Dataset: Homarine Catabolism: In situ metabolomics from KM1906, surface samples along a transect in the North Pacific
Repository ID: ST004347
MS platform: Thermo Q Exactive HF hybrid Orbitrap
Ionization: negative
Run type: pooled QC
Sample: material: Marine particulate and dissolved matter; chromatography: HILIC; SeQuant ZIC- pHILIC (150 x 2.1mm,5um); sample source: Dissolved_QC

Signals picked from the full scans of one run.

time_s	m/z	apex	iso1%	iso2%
1263	93.008	1.4e5	-	-
1263	162.067	1.4e5	-	-
1263	147.067	1.3e5	-	-
1263	138.066	1.2e5	-	-
1263	65.997	1.2e5	-	-
1263	189.078	1.2e5	-	-
1263	111.055	1.2e5	-	-
1263	177.078	1.2e5	-	-
1263	119.024	1.1e5	-	-
1263	67.029	1.0e5	-	-
1263	99.019	1.0e5	-	-
1263	187.062	9.8e4	-	-
1263	166.062	9.2e4	-	-
1263	160.051	9.1e4	-	-
1263	111.019	9.1e4	-	-
1263	96.008	8.7e4	-	-
1263	164.046	8.6e4	-	-
1263	146.035	7.2e4	-	-
1263	198.954	7.0e4	-	-
1263	146.097	6.4e4	-	-
1264	498.829	8.7e4	-	-
1264	320.896	8.7e4	-	-
1264	114.019	5.5e4	-	-
1264	93.017	5.0e4	-	-
1266	117.091	8.5e4	-	-
1266	113.035	8.1e4	-	-
1266	84.019	7.6e4	-	-
1266	61.037	6.9e4	-	-
1266	376.861	6.4e4	-	-
1266	215.083	5.0e4	-	-
1267	227.014	8.5e4	-	-
1267	103.998	6.1e4	-	-
1267	63.961	5.1e4	-	-
1269	212.134	1.0e5	-	-
1270	212.241	1.0e5	-	-
1270	400.869	5.9e4	-	-
1270	140.977	5.6e4	-	-
1271	156.908	1.5e5	-	-
1271	206.950	7.2e4	-	-
1272	212.235	2.3e5	-	-
1273	135.035	7.2e4	-	-
1273	61.970	6.1e4	-	-
1274	62.970	5.6e4	-	-
1275	310.878	7.5e4	-	-
1275	184.938	4.5e4	-	-
1276	227.011	7.4e4	-	-
1276	158.908	4.9e4	-	-
1276	148.051	2.4e5	-	-
1276	107.024	1.7e5	-	-
1277	92.024	1.6e5	-	-
1277	87.008	8.1e4	-	-
1277	233.924	5.4e4	-	-
1277	272.922	4.9e4	-	-
1277	146.965	4.8e4	-	-
1278	78.958	7.0e4	-	-
1278	147.067	6.9e4	-	-
1279	520.811	7.1e4	-	-
1279	96.987	5.9e4	-	-
1279	206.163	4.9e4	-	-
1282	283.630	6.5e4	-	-
1283	256.237	8.4e4	-	-
1283	196.935	4.0e4	-	-
1285	436.827	6.7e4	-	-
1285	61.037	6.5e4	-	-
1285	198.954	5.5e4	-	-
1286	189.078	5.8e4	-	-
1287	129.055	6.1e4	-	-
1287	235.122	4.9e4	-	-
1288	215.083	5.1e4	-	-
1290	125.035	1.6e5	-	-
1290	394.851	6.6e4	-	-
1290	116.959	4.7e4	-	-
1291	336.899	6.1e4	-	-
1291	118.941	5.2e4	-	-
1292	177.078	8.6e4	-	-
1292	204.088	5.6e4	-	-
1292	72.992	4.5e4	-	-
1293	123.055	1.6e5	-	-
1293	198.079	7.1e4	-	-
1293	94.029	6.5e4	-	-
1294	310.902	7.8e4	-	-
1295	498.829	7.5e4	-	-
1296	65.013	2.7e5	-	-
1296	95.024	1.6e5	-	-
1296	124.051	1.5e5	-	-
1296	99.019	1.3e5	-	-
1296	96.008	7.0e4	-	-
1296	110.043	5.3e4	-	-
1297	131.035	2.1e5	-	-
1297	130.040	2.1e5	-	-
1297	175.062	2.0e5	-	-
1297	189.078	1.3e5	-	-
1297	187.062	9.1e4	-	-
1297	119.024	8.3e4	-	-
1297	74.993	8.1e4	-	-
1297	173.083	7.9e4	-	-
1297	164.046	7.8e4	-	-
1297	166.062	7.6e4	-	-
1297	69.008	6.1e4	-	-
1297	202.073	5.9e4	-	-
1298	227.012	1.0e5	-	-
1298	206.950	7.4e4	-	-
1298	87.019	6.4e4	-	-
1298	123.981	4.3e4	-	-
1299	110.035	1.7e5	-	-
1299	82.040	1.3e5	-	-
1299	162.067	1.2e5	-	-
1299	256.237	6.9e4	-	-
1299	120.019	4.2e4	-	-
1300	122.035	2.5e5	-	-
1300	82.029	2.0e5	-	-
1300	81.045	1.9e5	-	-
1300	66.009	1.6e5	-	-
1300	65.997	1.4e5	-	-
1300	124.051	1.2e5	-	-
1300	111.055	1.1e5	-	-
1300	149.046	1.1e5	-	-
1300	121.040	1.0e5	-	-
1300	84.019	1.0e5	-	-
1300	113.035	8.7e4	-	-
1300	140.965	7.6e4	-	-
1300	215.081	4.6e4	-	-
1300	313.932	7.3e4	-	-
1300	459.326	4.4e4	-	-
1301	61.027	6.5e4	-	-
1301	148.025	4.7e4	-	-
1301	233.924	3.9e4	-	-
1302	196.935	5.8e4	-	-
1304	212.235	1.7e5	-	-
1304	498.828	6.1e4	-	-
1305	134.035	2.2e5	-	-
1305	173.046	9.1e4	-	-
1306	108.019	1.1e5	-	-
1306	150.030	5.8e4	-	-
1307	166.062	9.4e4	-	-
1307	178.934	6.3e4	-	-
1308	129.030	4.2e4	-	-
1309	121.051	2.1e5	-	-
1309	105.045	2.0e5	-	-
1309	131.035	1.7e5	-	-
1309	118.040	1.6e5	-	-
1309	157.051	1.4e5	-	-
1309	147.067	1.0e5	-	-
1310	107.024	1.7e5	-	-
1310	161.046	8.6e4	-	-
1311	215.083	6.1e4	-	-
1311	84.019	5.7e4	-	-
1311	165.019	5.6e4	-	-
1313	63.961	5.5e4	-	-
1313	310.903	4.0e4	-	-
1314	61.036	6.3e4	-	-
1314	436.828	5.7e4	-	-
1315	244.906	1.1e5	-	-
